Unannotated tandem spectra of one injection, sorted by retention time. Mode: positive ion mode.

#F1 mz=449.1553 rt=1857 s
236.031;999, 244.867;10, 278.957;10, 309.228;12, 312.880;117, 322.804;44, 337.127;12, 342.096;22, 366.898;26, 378.860;13, 380.844;307, 390.740;42, 391.964;11, 393.170;54, 402.808;41, 430.135;14, 433.051;55

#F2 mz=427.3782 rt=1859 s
129.065;610, 141.076;22, 185.181;84, 227.040;34, 262.952;25, 267.862;13, 268.852;999, 277.017;61, 286.983;557, 288.990;31, 290.946;341, 291.998;22, 300.944;38, 302.143;14, 315.082;21, 324.387;51, 342.947;16, 344.965;46, 358.778;696, 359.990;56, 367.135;11, 369.869;14, 381.074;36, 382.002;37, 391.375;21, 404.178;23, 406.870;14, 408.959;110

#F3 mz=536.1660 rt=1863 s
221.165;17, 281.084;470, 298.969;22, 399.844;27, 436.779;11, 467.847;101, 502.956;337, 518.034;40, 518.774;999

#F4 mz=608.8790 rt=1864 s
175.174;44, 282.320;34, 429.137;18, 472.793;665, 482.774;19, 509.233;22, 526.765;20, 540.703;999, 562.983;45, 573.409;23, 585.405;51, 590.500;15, 591.245;196

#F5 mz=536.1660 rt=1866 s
280.998;514, 297.062;18, 298.296;15, 298.976;23, 322.958;18, 399.812;29, 467.861;86, 468.736;16, 489.843;24, 502.796;323, 503.376;11, 518.782;999

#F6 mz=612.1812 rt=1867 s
221.179;81, 223.074;29, 267.000;66, 269.079;96, 281.070;46, 283.095;60, 300.688;10, 354.969;566, 355.962;332, 356.982;999, 370.861;14, 372.961;33, 403.185;18, 475.866;56, 543.819;140, 544.870;12, 552.231;10, 565.808;44, 578.543;17, 594.345;88

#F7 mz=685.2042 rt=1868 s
207.040;17, 221.077;106, 325.006;27, 341.139;250, 342.035;341, 355.087;107, 356.067;191, 381.141;14, 429.110;578, 429.964;999, 446.107;48, 489.924;52, 548.779;58, 603.131;14, 616.841;292, 617.803;57, 624.683;41, 664.677;24

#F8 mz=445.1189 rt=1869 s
308.829;17, 341.027;144, 362.891;19, 376.755;281, 384.729;12, 398.770;11, 427.387;22, 428.915;999

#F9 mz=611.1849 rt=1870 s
221.211;72, 222.155;39, 238.999;11, 267.079;23, 268.011;27, 281.047;53, 282.127;74, 285.000;21, 339.908;12, 355.003;664, 356.013;999, 371.080;38, 372.163;40, 415.134;16, 416.040;11, 542.760;161, 593.938;28

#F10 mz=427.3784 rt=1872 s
101.047;11, 111.139;201, 129.073;577, 141.022;38, 145.052;15, 185.101;46, 209.221;11, 250.234;20, 263.052;49, 264.858;17, 268.948;999, 275.322;10, 276.957;43, 287.087;437, 290.912;26, 296.928;28, 315.141;22, 358.950;164, 360.011;22, 376.308;14, 381.045;15, 382.953;12, 404.090;19, 409.434;49

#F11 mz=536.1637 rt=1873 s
221.258;14, 280.983;481, 298.752;40, 322.873;20, 415.162;14, 467.736;16, 468.831;21, 502.790;286, 503.310;34, 518.771;999

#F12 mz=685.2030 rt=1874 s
266.955;71, 268.177;46, 339.135;28, 341.055;424, 342.014;407, 343.227;27, 355.115;139, 356.066;242, 428.964;599, 429.922;999, 446.048;15, 502.963;18, 508.869;31, 510.952;24, 536.955;18, 578.413;17, 616.901;125, 624.820;31, 661.867;15

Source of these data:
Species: Mus musculus
MS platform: LTQ-FT Thermo Scientific
Preparation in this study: Lipid droplets isolated from mouse liver, lipids extracted, diluted 1:50 for TG and 1:3 for phospholipids; reverse-phase C18 UHPLC (Hypersil GOLD) with positive ESI on LTQ-FT Ultra.
Sample: method: TG positive mode LC-MS, LTQ ion trap; treatment: fed normal chow diet; material: hepatocyte lipid droplets; genotype: wild type
Title: MetaboLights MTBLS26 - GNPS Lipidomic analysis of lipid droplets from murine hepatocytes reveals distinct signatures for nutritional stress.
